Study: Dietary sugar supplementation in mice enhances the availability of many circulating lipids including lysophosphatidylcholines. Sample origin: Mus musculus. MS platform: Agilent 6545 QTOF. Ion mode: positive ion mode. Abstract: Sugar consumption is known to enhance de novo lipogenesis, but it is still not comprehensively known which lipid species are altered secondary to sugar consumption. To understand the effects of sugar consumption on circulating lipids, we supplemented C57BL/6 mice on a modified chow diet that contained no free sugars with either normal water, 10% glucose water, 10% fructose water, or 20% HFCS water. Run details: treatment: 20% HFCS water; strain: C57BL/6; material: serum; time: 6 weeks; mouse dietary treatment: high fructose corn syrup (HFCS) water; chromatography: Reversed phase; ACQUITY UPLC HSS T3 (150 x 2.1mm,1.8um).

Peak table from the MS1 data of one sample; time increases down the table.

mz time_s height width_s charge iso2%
826.6 1177 5.3e2 8 - -
771.6 1177 4.2e2 4 - -
667.5 1179 1.2e3 5 1 -
810.6 1180 3.8e2 3 - -
662.6 1180 6.4e2 4 1 -
766.6 1180 3.8e2 9 - -
592.5 1183 4.4e2 4 - -
917.6 1184 4.7e2 5 - -
836.7 1184 3.5e2 7 - -
955.8 1184 1.1e3 5 1 -
630.6 1184 6.3e2 5 - -
792.7 1185 1.7e3 6 1 18
848.6 1185 1.7e3 5 1 26
591.5 1185 1.1e3 6 - -
897.8 1185 1.1e3 5 1 -
900.7 1185 9.5e2 5 1 -
950.8 1185 6.1e2 6 1 -
758.6 1185 5.8e2 7 - -
890.6 1185 5.4e2 6 1 -
788.6 1185 4.1e2 3 - -
648.6 1185 6.8e2 5 - -
911.8 1185 6.1e2 6 1 -
766.6 1185 5.8e2 3 - -
993.9 1185 4.6e2 9 - -
943.7 1185 4.1e2 8 - -
949.8 1186 6.2e2 6 - -
767.7 1186 5.3e2 6 - -
922.8 1187 7.6e2 10 1 -
871.8 1187 6.1e2 6 1 -
402.4 1187 5.2e2 7 - -
874.6 1187 4.5e2 5 - -
927.7 1188 1.9e3 10 1 25
822.6 1188 7.3e2 6 - -
992.8 1188 6.4e2 8 - -
816.7 1188 4.0e2 5 - -
445.4 1189 1.7e3 6 1 -
766.7 1189 7.5e2 5 - -
430.4 1189 5.4e2 6 - -
313.3 1189 6.9e2 6 - -
684.6 1189 5.0e2 5 - -
815.7 1189 4.3e2 8 - -
761.6 1189 3.6e2 4 - -
823.6 1189 3.5e2 6 - -
633.5 1190 1.0e3 5 - -
429.4 1190 6.7e2 9 - -
689.5 1190 3.9e2 4 - -
741.5 1190 3.6e2 6 - -
577.5 1190 8.7e2 6 1 -
1212.0 1190 4.2e2 3 1 -
667.5 1191 4.7e2 6 - -
529.5 1191 7.3e2 5 1 -
596.5 1192 6.0e2 4 - -
686.2 1193 4.8e2 6 - -
616.5 1193 4.5e2 8 - -
684.2 1193 1.2e3 6 1 -
634.5 1193 5.5e2 6 - -
743.6 1193 3.5e2 5 - -
216.9 1194 3.7e2 6 - -
338.3 1194 3.7e2 11 - -
659.5 1195 2.4e3 4 1 19
603.5 1195 1.7e3 2 1 -
620.6 1195 1.1e3 5 1 -
716.4 1195 3.6e2 6 - -
1264.1 1195 6.0e2 3 1 -
339.3 1196 2.4e3 6 1 -
711.5 1196 6.3e2 6 - -
728.5 1196 3.7e2 4 - -
616.6 1198 6.5e2 4 - -
664.5 1198 4.0e2 13 - -
810.7 1198 5.0e2 5 - -
589.5 1198 3.7e2 5 - -
741.5 1198 3.6e2 3 - -
532.5 1199 2.4e3 6 1 -
801.7 1199 8.0e2 9 1 -
594.6 1199 6.4e2 7 - -
604.6 1199 6.3e2 6 - -
620.6 1199 3.9e2 4 - -
571.4 1200 1.8e3 8 1 -
575.5 1200 1.5e3 8 1 -
167.1 1200 2.7e3 5 - -
618.6 1200 1.1e3 5 1 -
150.1 1200 1.0e3 5 - -
205.1 1201 2.1e3 5 - -
590.5 1201 4.8e2 7 - -
220.2 1201 8.4e2 6 - -
736.6 1202 6.0e2 6 1 -
529.5 1203 4.8e2 7 - -
559.5 1203 4.2e2 6 - -
668.6 1203 3.5e2 3 - -
369.4 1204 1.6e3 9 1 -
564.4 1204 6.9e2 8 - -
558.5 1205 8.0e2 7 - -
834.7 1205 4.1e2 4 - -
563.4 1205 1.7e3 8 1 -
628.6 1205 8.0e2 5 - -
808.7 1206 3.9e2 5 - -
733.7 1206 3.7e2 4 - -
484.4 1206 3.7e2 8 - -
227.0 1206 6.6e2 161 - -
646.6 1206 4.7e2 6 - -
